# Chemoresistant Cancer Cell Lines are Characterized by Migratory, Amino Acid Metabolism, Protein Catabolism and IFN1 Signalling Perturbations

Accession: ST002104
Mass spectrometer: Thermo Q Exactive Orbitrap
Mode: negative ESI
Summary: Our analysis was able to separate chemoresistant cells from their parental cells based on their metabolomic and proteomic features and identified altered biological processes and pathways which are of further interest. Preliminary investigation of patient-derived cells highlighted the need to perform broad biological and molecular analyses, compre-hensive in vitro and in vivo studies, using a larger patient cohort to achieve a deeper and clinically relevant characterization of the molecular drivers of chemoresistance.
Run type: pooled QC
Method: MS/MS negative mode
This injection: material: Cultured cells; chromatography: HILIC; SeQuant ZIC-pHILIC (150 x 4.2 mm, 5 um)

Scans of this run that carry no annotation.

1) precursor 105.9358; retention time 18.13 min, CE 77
105.936 (100), 63.963 (2), 69.693 (2), 75.822 (2), 69.250 (2), 75.314 (1), 66.906 (1), 58.163 (1)

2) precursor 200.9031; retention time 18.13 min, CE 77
60.993 (100), 59.985 (40), 155.144 (6), 61.996 (4), 62.997 (3), 56.996 (3)

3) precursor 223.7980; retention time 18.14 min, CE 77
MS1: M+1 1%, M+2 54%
123.902 (100), 125.900 (98), 223.797 (7), 83.050 (5), 134.865 (4)

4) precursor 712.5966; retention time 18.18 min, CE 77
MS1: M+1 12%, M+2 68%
92.068 (100), 59.985 (80), 236.861 (79), 72.969 (18), 374.772 (16), 620.509 (13), 115.837 (12), 216.885 (12), 86.949 (11)

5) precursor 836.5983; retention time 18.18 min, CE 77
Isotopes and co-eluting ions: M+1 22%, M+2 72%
236.861 (100), 59.985 (55), 374.772 (17), 72.969 (16), 60.993 (15), 436.772 (13), 95.985 (11), 352.342 (7), 238.858 (7), 268.881 (7), 61.954 (7), 142.181 (6), 286.999 (6), 133.076 (6)

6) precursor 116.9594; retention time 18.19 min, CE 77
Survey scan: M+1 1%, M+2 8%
60.993 (100), 72.970 (15), 95.985 (7)

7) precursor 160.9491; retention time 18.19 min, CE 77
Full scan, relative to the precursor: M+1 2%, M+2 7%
60.993 (100), 72.970 (24), 95.986 (9), 116.959 (4)

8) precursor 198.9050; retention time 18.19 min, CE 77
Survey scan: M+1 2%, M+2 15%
60.993 (100), 59.985 (36), 72.970 (5), 116.934 (4), 154.915 (4), 198.905 (3)

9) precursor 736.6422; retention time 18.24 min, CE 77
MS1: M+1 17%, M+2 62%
59.985 (100), 236.861 (99), 92.066 (35), 374.772 (33), 92.072 (12), 60.993 (11), 436.773 (9), 95.986 (9), 72.970 (9), 356.347 (7), 91.037 (6), 146.865 (6), 295.032 (6)

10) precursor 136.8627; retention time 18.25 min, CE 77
136.863 (100), 78.959 (1), 92.067 (1), 125.985 (1), 81.103 (1)

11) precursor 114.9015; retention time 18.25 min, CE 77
114.901 (100), 60.009 (3), 71.014 (1), 96.927 (1), 60.993 (1)

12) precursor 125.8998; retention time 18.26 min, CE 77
125.900 (100), 102.987 (1)

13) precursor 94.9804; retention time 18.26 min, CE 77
76.970 (100), 94.980 (32), 77.969 (6), 75.962 (5), 59.967 (4)

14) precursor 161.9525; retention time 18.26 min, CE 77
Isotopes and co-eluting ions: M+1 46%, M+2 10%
60.993 (100), 72.970 (24), 95.986 (6), 116.959 (3), 74.968 (3)

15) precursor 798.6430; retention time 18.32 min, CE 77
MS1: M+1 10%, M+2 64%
236.861 (100), 59.985 (92), 374.773 (25), 72.970 (13), 60.993 (9), 436.773 (9), 95.986 (7), 512.683 (7), 254.871 (7), 703.252 (6), 293.708 (6), 346.383 (6), 696.911 (5)

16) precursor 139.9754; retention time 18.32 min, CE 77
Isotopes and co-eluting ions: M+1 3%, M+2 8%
60.993 (100), 59.985 (21), 65.884 (14), 64.029 (13)

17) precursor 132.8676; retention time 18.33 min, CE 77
132.868 (100), 115.004 (1), 92.065 (1), 92.070 (1)

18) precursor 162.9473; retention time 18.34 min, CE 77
60.993 (100), 74.968 (17), 97.984 (9), 62.997 (8), 72.970 (7), 61.996 (7), 118.957 (4), 95.986 (3)

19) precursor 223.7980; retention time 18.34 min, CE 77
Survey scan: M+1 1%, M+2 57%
123.902 (100), 125.900 (92), 223.797 (7), 83.050 (6), 81.034 (4), 134.865 (3)

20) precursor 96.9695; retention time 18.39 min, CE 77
78.959 (100), 79.957 (9), 96.969 (7), 77.969 (7), 60.993 (3)

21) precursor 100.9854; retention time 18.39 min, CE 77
60.993 (100), 56.996 (99), 80.012 (10), 92.066 (8), 92.071 (6)

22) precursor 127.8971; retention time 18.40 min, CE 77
127.897 (100), 85.029 (2), 91.082 (2), 65.026 (2)

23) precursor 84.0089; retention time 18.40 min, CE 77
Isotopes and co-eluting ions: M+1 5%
66.959 (100), 55.539 (64), 72.148 (58)

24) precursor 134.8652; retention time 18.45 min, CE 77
134.865 (100), 78.959 (1), 95.952 (1), 92.069 (1)

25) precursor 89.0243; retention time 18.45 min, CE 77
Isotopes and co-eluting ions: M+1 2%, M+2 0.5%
89.024 (100), 71.014 (3), 87.008 (3)

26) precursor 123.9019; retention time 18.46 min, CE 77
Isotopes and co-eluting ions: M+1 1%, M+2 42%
123.902 (100), 107.844 (1)

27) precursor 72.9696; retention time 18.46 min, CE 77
67.100 (100), 56.886 (86), 68.350 (84), 56.154 (76), 54.400 (72)

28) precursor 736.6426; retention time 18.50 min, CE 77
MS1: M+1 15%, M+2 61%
59.985 (100), 236.860 (97), 92.067 (78), 374.771 (26), 72.970 (16), 60.993 (12), 254.872 (12), 238.831 (11), 56.001 (9)

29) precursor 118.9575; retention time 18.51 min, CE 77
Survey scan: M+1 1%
60.993 (100), 74.968 (12), 61.996 (11), 97.984 (10), 62.997 (9)

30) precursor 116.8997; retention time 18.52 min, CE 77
60.993 (100), 72.970 (18), 116.899 (13), 95.986 (7)
